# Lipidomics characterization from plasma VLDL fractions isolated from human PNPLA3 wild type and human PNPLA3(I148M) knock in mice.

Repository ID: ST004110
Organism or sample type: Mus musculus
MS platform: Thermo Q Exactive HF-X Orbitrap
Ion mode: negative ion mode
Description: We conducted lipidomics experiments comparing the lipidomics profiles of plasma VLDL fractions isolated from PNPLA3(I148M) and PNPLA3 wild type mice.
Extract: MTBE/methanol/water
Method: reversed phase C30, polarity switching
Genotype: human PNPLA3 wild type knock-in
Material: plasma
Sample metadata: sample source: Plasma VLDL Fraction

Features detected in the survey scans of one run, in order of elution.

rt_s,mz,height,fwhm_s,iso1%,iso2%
329,424.888,6.1e4,7,-,-
330,262.990,6.6e4,29,-,-
330,590.898,6.4e4,35,-,-
332,248.949,2.2e5,47,-,-
332,224.819,9.9e4,5,-,-
332,219.098,8.3e4,94,-,-
333,576.882,7.2e4,41,-,-
333,372.902,5.3e4,8,-,-
335,248.730,9.0e4,29,-,-
336,256.955,1.1e5,75,-,-
336,249.964,6.6e4,12,-,-
336,353.955,6.5e4,9,-,-
336,470.913,6.0e4,7,-,-
337,636.877,7.0e4,8,-,-
339,621.867,5.4e4,5,-,-
339,572.822,5.1e4,6,-,-
340,522.910,7.4e4,20,-,-
340,554.939,5.4e4,10,-,-
341,248.827,7.6e4,6,-,-
342,249.118,8.7e4,38,-,-
344,494.853,6.3e4,20,-,-
344,243.060,5.4e4,11,-,-
345,472.911,6.1e4,10,-,-
347,248.830,9.7e4,43,-,-
347,247.796,8.2e4,118,-,-
347,540.923,5.6e4,7,-,-
347,634.881,5.2e4,23,-,-
348,249.964,6.5e4,8,-,-
348,544.846,5.3e4,9,-,-
349,212.882,2.0e5,4,-,-
349,362.876,7.4e4,21,-,-
349,226.966,7.1e4,41,-,-
350,424.889,6.7e4,26,-,-
351,227.028,9.4e4,30,-,-
351,347.875,9.4e4,6,-,-
351,250.981,9.0e4,42,-,-
351,242.177,8.5e4,38,-,-
351,247.983,7.9e4,7,-,-
351,294.954,7.1e4,13,-,-
352,249.118,8.1e4,7,-,-
352,301.527,5.6e4,13,-,-
353,248.730,9.5e4,12,-,-
353,249.214,7.1e4,8,-,-
353,522.910,5.4e4,7,-,-
355,249.010,1.1e5,5,-,-
355,616.871,8.2e4,9,-,-
355,353.955,6.0e4,9,-,-
357,346.997,9.2e4,8,-,-
357,602.854,6.8e4,26,-,-
357,212.965,6.8e4,67,-,-
357,249.964,5.1e4,5,-,-
358,590.898,6.2e4,29,-,-
358,490.858,6.2e4,31,-,-
360,251.092,6.9e4,20,-,-
364,249.964,5.0e4,6,-,-
365,353.955,7.5e4,11,-,-
365,621.868,5.9e4,27,-,-
366,201.099,5.3e4,18,-,-
369,638.813,5.2e4,5,-,-
371,249.964,6.9e4,7,-,-
373,334.026,5.2e4,9,-,-
373,372.902,5.1e4,5,-,-
374,584.840,5.7e4,11,-,-
376,304.914,9.9e4,15,-,-
376,623.865,5.0e4,9,-,-
377,249.117,9.1e4,25,-,-
379,378.932,5.4e4,5,-,-
379,582.883,5.0e4,10,-,-
380,399.960,5.0e4,6,-,-
381,212.965,6.9e4,10,-,-
382,362.942,5.4e4,6,-,-
383,236.930,5.9e4,5,-,-
383,285.909,5.6e4,17,-,-
384,226.966,8.3e4,35,-,-
384,346.997,7.4e4,24,-,-
384,393.943,6.1e4,17,-,-
385,250.981,7.9e4,9,-,-
385,249.964,6.7e4,7,-,-
385,346.860,6.1e4,7,-,-
387,248.997,2.2e5,56,-,-
389,666.844,5.8e4,8,-,-
391,574.819,8.5e4,9,-,-
391,359.108,5.8e4,8,-,-
392,248.949,2.3e5,52,-,-
392,248.730,1.0e5,24,-,-
393,574.885,2.3e5,82,-,-
393,568.893,2.2e5,20,-,-
393,470.939,2.1e5,62,-,-
393,536.929,1.8e5,44,-,-
393,582.909,1.4e5,58,-,-
393,224.819,1.4e5,28,-,-
393,658.820,1.4e5,21,-,-
393,530.934,5.3e4,5,-,-
394,538.927,2.1e5,7,-,-
394,538.861,1.8e5,82,-,-
394,634.881,1.2e5,17,-,-
394,540.924,1.0e5,27,-,-
394,490.859,9.5e4,62,-,-
394,249.964,8.4e4,11,-,-
394,598.923,7.7e4,16,-,-
394,231.049,6.5e4,12,-,-
394,280.090,6.0e4,4,-,-
394,532.931,6.0e4,9,-,-
395,640.810,1.5e5,69,-,-
395,642.807,1.4e5,24,-,-
395,224.822,1.3e5,10,-,-
395,690.784,1.3e5,17,-,-
395,632.883,1.2e5,35,-,-
395,688.787,1.1e5,7,-,-
395,514.894,8.4e4,86,-,-
395,208.073,8.1e4,47,-,-
395,219.098,8.1e4,9,-,-
395,506.872,7.6e4,37,-,-
395,230.042,5.7e4,16,-,-
395,521.916,5.0e4,7,-,-
395,576.882,9.7e4,35,-,-
395,636.878,9.6e4,15,-,-
395,542.854,9.6e4,41,-,-
395,311.169,8.9e4,49,-,-
395,508.869,7.1e4,7,-,-
396,536.864,1.5e5,81,-,-
396,250.981,1.2e5,8,-,-
396,201.099,8.0e4,15,-,-
396,362.876,7.1e4,4,-,-
396,472.911,5.6e4,8,-,-
397,562.875,2.4e5,8,-,-
397,210.884,1.2e5,8,-,-
397,556.872,1.2e5,15,-,-
397,590.898,1.1e5,37,-,-
397,571.894,7.9e4,4,-,-
398,539.930,5.3e4,8,-,-
398,301.529,5.2e4,8,-,-
399,652.829,1.8e5,22,-,-
399,552.943,1.4e5,63,-,-
399,250.159,9.8e4,108,-,-
399,574.819,8.8e4,41,-,-
399,572.822,7.2e4,21,-,-
400,602.854,1.2e5,24,-,-
400,522.910,7.9e4,28,-,-
401,354.302,7.9e4,5,-,-
401,602.916,7.8e4,13,-,-
401,589.904,5.1e4,13,-,-
402,621.868,1.0e5,34,-,-
402,415.925,8.4e4,18,-,-
402,644.804,7.8e4,29,-,-
402,692.781,6.6e4,15,-,-
402,249.010,1.7e5,12,-,-
402,249.023,1.6e5,17,-,-
402,554.939,9.2e4,27,-,-
402,587.907,9.1e4,85,-,-
402,480.961,7.1e4,35,-,-
402,534.867,6.8e4,14,-,-
403,624.859,1.6e5,29,-,-
403,586.838,1.4e5,19,-,-
403,666.846,8.5e4,71,-,-
403,212.979,7.3e4,27,-,-
403,249.964,6.2e4,4,-,-
403,472.912,5.4e4,6,-,-
404,468.942,2.0e5,81,-,-
404,844.948,6.7e4,19,-,-
404,439.889,5.9e4,11,-,-
405,243.060,6.5e4,36,-,-
405,566.892,6.0e4,6,-,-
407,346.997,9.3e4,54,-,-
407,285.909,6.4e4,22,-,-
407,301.525,6.2e4,11,-,-
408,500.907,1.3e5,43,-,-
408,508.893,1.2e5,41,-,-
408,616.871,1.2e5,37,-,-
408,247.796,1.0e5,39,-,-
408,548.949,7.8e4,27,-,-
408,505.903,6.8e4,25,-,-
409,550.880,1.8e5,42,-,-
409,522.910,7.6e4,58,-,-
410,504.877,7.0e4,38,-,-
410,619.870,6.1e4,11,-,-
410,660.817,5.6e4,4,-,-
410,470.913,8.3e4,7,-,-
410,460.892,7.5e4,13,-,-
412,552.877,2.3e5,77,-,-
413,638.813,1.3e5,35,-,-
413,249.964,8.6e4,9,-,-
413,299.098,7.9e4,9,-,-
413,208.072,6.7e4,19,-,-
414,519.919,5.3e4,8,-,-
415,249.118,9.5e4,37,-,-
415,248.933,8.5e4,9,-,-
415,393.943,7.2e4,17,-,-
415,201.099,7.0e4,25,-,-
415,598.922,6.0e4,7,-,-
416,250.159,1.0e5,26,-,-
416,325.184,9.7e4,55,-,-
416,343.124,9.4e4,9,-,-
417,506.897,2.1e5,71,-,-
417,466.945,9.8e4,62,-,-
417,584.841,8.2e4,46,-,-
417,249.964,7.6e4,4,-,-
417,715.614,7.1e4,9,-,-
417,602.917,5.4e4,7,-,-
418,212.965,7.5e4,19,-,-
418,585.910,5.4e4,11,-,-
418,550.945,1.4e5,57,-,-
418,472.936,1.1e5,90,-,-
418,548.948,6.4e4,11,-,-
419,540.858,1.5e5,56,-,-
419,670.839,1.0e5,70,-,-
419,334.027,6.1e4,9,-,-
420,494.853,9.4e4,82,-,-
420,244.114,8.6e4,35,-,-
420,384.948,6.9e4,68,-,-
421,248.831,1.1e5,14,-,-
421,588.836,9.6e4,14,-,-
422,294.954,8.1e4,20,-,-
422,330.112,6.7e4,11,-,-
422,686.791,4.9e4,8,-,-
423,472.911,8.1e4,39,-,-
423,362.941,7.7e4,42,-,-
423,598.923,5.4e4,8,-,-
424,248.730,1.1e5,12,-,-
424,443.151,8.0e4,7,-,-
424,504.877,6.7e4,6,-,-
425,224.822,1.2e5,11,-,-
425,249.964,1.2e5,11,-,-
425,249.116,1.0e5,13,-,-
425,582.883,8.0e4,34,-,-
425,534.867,7.5e4,18,-,-
425,585.909,7.3e4,5,-,-
426,299.098,8.2e4,11,-,-
426,362.876,5.6e4,4,-,-
427,482.958,1.4e5,14,-,-
427,236.930,8.8e4,26,-,-
427,564.896,4.9e4,11,-,-
428,554.874,1.9e5,70,-,-
428,486.952,9.9e4,28,-,-
428,250.980,9.6e4,57,-,-
428,456.898,9.5e4,85,-,-
428,644.805,8.0e4,25,-,-
428,230.041,7.0e4,10,-,-
428,229.050,5.9e4,6,-,-
429,248.828,1.2e5,10,-,-
429,247.796,8.6e4,4,-,-
429,256.955,6.4e4,7,-,-
430,737.582,8.9e4,23,-,-
430,506.872,8.2e4,81,-,-
430,571.893,5.5e4,5,-,-
431,458.895,1.2e5,49,-,-
432,249.964,9.4e4,8,-,-
432,470.913,6.8e4,29,-,-
432,279.010,5.1e4,11,-,-
433,484.955,1.5e5,65,-,-
433,229.008,5.2e4,6,-,-
433,238.008,1.2e5,14,-,-
433,248.730,1.1e5,10,-,-
433,339.905,8.3e4,37,-,-
433,460.892,7.7e4,4,-,-
433,267.068,6.7e4,8,-,-
434,619.870,7.5e4,20,-,-
434,503.907,5.6e4,17,-,-
435,555.877,5.0e4,7,-,-
436,610.843,1.3e5,43,-,-
436,248.830,1.1e5,44,-,-
437,554.939,8.3e4,35,-,-
437,763.605,7.1e4,26,-,-
437,301.526,6.3e4,19,-,-
438,534.931,1.1e5,25,-,-
439,743.596,1.3e5,34,-,-
439,636.878,8.0e4,52,-,-
439,828.624,5.0e4,6,-,-
440,248.827,1.0e5,22,-,-
440,514.922,1.0e5,32,-,-
440,542.853,9.7e4,18,-,-
440,253.145,6.1e4,13,-,-
440,793.630,1.3e5,28,68,-
440,573.891,7.8e4,61,-,-
440,692.782,7.5e4,17,-,-
440,548.948,6.9e4,37,-,-
440,267.068,6.7e4,11,-,-
440,372.127,6.1e4,6,-,-
440,571.894,5.9e4,11,-,-
440,532.931,5.9e4,10,-,-
441,735.583,1.9e5,12,55,31
441,480.961,7.1e4,13,-,-
441,590.833,5.3e4,16,-,-
442,492.856,1.0e5,84,-,-
442,399.960,6.6e4,43,-,-
443,762.602,1.2e5,31,-,-
443,623.865,7.6e4,33,-,-
443,607.852,6.7e4,35,-,-
443,280.090,6.4e4,4,-,-
444,604.852,2.5e5,87,-,-
444,656.823,2.1e5,97,-,-
444,576.883,1.0e5,25,-,-
444,249.964,9.8e4,19,-,-
444,247.796,8.1e4,8,-,-
444,212.965,6.6e4,46,-,-
444,589.904,6.4e4,20,-,-
445,727.649,7.2e4,15,-,-
445,396.892,6.4e4,11,-,-
446,415.925,7.8e4,21,-,-
446,660.817,5.5e4,10,-,-
447,224.822,1.0e5,12,-,-
447,600.920,8.5e4,65,-,-
447,540.834,6.7e4,10,-,-
447,838.948,6.3e4,11,-,-
447,245.989,6.1e4,12,-,-
447,504.878,5.6e4,14,-,-
448,626.856,7.1e4,35,-,-
448,636.816,5.3e4,10,-,-
449,250.159,1.1e5,44,-,-
449,372.127,6.6e4,7,-,-
450,236.930,7.3e4,19,-,-
451,403.093,6.3e4,7,-,-
452,548.883,7.4e4,73,-,-
453,248.949,2.5e5,21,-,-
453,334.026,6.9e4,12,-,-
453,231.048,6.1e4,5,-,-
454,582.883,7.5e4,15,-,-
454,460.892,6.0e4,6,-,-
455,644.804,6.5e4,15,-,-
455,249.214,6.4e4,6,-,-
456,584.841,7.2e4,18,-,-
456,467.949,5.6e4,4,-,-
456,249.119,1.1e5,23,-,-
456,668.842,9.1e4,79,-,-
456,325.184,7.9e4,100,-,-
457,219.098,8.8e4,48,-,-
457,598.922,7.1e4,34,-,-
457,572.822,5.7e4,20,-,-
458,249.010,1.6e5,15,-,-
459,248.937,1.8e5,22,-,-
459,201.099,9.6e4,139,-,-
459,330.112,8.1e4,19,-,-
459,605.855,5.1e4,10,-,-
460,540.834,6.9e4,13,-,-
460,301.524,5.0e4,6,-,-
461,737.582,5.6e4,13,-,-
461,362.876,5.0e4,14,-,-
461,566.893,4.9e4,8,-,-
462,294.954,6.0e4,5,-,-
463,763.605,7.2e4,18,-,-
464,249.964,1.1e5,17,-,-
464,249.014,9.6e4,8,-,-
464,343.124,6.7e4,42,-,-
464,357.065,5.8e4,5,-,-
464,479.321,1.6e5,9,31,-
464,582.882,9.6e4,44,-,-
464,393.943,7.8e4,48,-,-
464,399.960,7.3e4,4,-,-
464,280.090,6.1e4,14,-,-
464,715.613,5.1e4,11,-,-
465,576.883,7.0e4,10,-,-
465,540.924,6.1e4,6,-,-
466,403.093,6.7e4,21,-,-
466,548.883,5.9e4,5,-,-
466,317.097,5.8e4,17,-,-
467,727.650,7.1e4,9,-,-
467,367.135,6.0e4,21,-,-
468,243.060,1.0e5,66,-,-
468,245.989,6.4e4,8,-,-
469,242.176,1.1e5,103,-,-
469,490.858,7.6e4,8,-,-
470,794.633,7.7e4,6,-,-
472,249.964,9.1e4,7,-,-
473,248.949,2.2e5,25,-,-
473,556.872,8.4e4,20,-,-
473,492.856,6.1e4,6,-,-
474,467.948,5.3e4,8,-,-
476,330.112,7.7e4,11,-,-
476,229.050,7.0e4,12,-,-
476,279.010,5.5e4,8,-,-
477,267.068,7.9e4,9,-,-
477,304.914,6.7e4,9,-,-
477,311.169,5.9e4,6,-,-
477,357.064,5.0e4,8,-,-
478,212.965,7.2e4,13,-,-
478,245.989,5.5e4,16,-,-
479,253.145,7.8e4,34,-,-
479,554.939,7.7e4,11,-,-
479,256.955,7.5e4,7,-,-
480,249.964,8.0e4,11,-,-
481,466.945,7.7e4,7,-,-
481,236.930,5.6e4,12,-,-
481,249.116,9.4e4,21,-,-
481,838.949,8.4e4,23,-,-
482,224.817,1.3e5,52,-,-
482,299.098,6.9e4,33,-,-
482,301.526,6.2e4,19,-,-
485,372.127,8.1e4,35,-,-
485,219.098,7.5e4,38,-,-
485,572.822,5.7e4,13,-,-
486,367.135,8.2e4,14,-,-
487,248.828,9.9e4,17,-,-
487,540.924,6.5e4,5,-,-
487,522.910,5.2e4,4,-,-
488,248.730,1.2e5,24,-,-
488,668.843,7.2e4,11,-,-
488,838.949,8.4e4,12,-,-
488,278.111,5.5e4,10,-,-
488,414.985,5.2e4,6,-,-
489,248.831,9.7e4,6,-,-
